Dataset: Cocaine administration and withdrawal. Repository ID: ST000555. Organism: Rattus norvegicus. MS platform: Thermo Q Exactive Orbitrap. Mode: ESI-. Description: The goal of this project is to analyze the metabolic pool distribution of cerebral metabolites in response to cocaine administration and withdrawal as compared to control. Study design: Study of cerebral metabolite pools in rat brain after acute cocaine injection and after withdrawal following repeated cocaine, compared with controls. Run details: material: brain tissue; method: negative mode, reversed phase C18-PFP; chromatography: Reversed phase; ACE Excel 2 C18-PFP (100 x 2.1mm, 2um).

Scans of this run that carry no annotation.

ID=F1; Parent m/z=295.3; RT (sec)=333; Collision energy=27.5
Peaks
277.3,100
295.4,38
278.3,9
293.5,8
96.9,7
198.4,6
181.0,6
197.2,5
291.1,5
251.4,4

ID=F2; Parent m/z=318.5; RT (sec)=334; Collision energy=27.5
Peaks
298.4,100
299.5,63
297.4,17
289.5,6
285.3,6
313.5,5
318.6,3
287.2,3
304.4,2
274.1,2

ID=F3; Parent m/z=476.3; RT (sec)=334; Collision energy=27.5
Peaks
279.2,100
280.2,5
196.0,2
214.1,1

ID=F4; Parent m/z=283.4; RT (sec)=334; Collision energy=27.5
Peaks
283.2,100
265.3,76
211.3,6
264.2,4
104.7,3
266.3,3
236.7,2
187.1,2
199.2,2
267.5,2

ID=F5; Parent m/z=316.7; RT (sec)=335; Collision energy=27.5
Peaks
297.6,100
296.4,13
283.6,6
316.8,6
272.3,4

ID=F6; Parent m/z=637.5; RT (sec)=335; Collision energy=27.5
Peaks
317.5,100
318.5,93
505.3,41
418.4,31
417.4,17
580.5,12
605.7,7
376.3,6
375.4,6
506.3,5

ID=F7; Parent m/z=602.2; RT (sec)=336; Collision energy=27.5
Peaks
455.2,100
540.2,85
283.2,18
317.4,15
481.3,14
526.5,8
543.6,8
499.6,6
345.3,5
255.3,5

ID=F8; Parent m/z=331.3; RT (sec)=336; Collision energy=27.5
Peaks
313.3,100
314.3,16
331.3,3

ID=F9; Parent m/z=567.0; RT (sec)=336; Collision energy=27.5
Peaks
549.6,100
313.3,88
522.6,48
547.8,48
283.1,27
477.5,26
448.4,25
524.4,24
504.8,22
523.5,22

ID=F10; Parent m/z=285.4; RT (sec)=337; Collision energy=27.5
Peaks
266.2,100
267.3,26
285.3,18
268.5,3
187.1,1

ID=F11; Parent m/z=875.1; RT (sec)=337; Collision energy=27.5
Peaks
741.7,100
726.6,94
742.7,49
727.6,23
743.7,22
752.7,11
753.6,7
811.7,4
812.6,3
797.6,1

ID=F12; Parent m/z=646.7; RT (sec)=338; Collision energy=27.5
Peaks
390.4,100
616.7,87
627.5,77
365.5,65
628.5,38
617.6,38
364.4,34
614.7,32
391.5,24
406.3,23
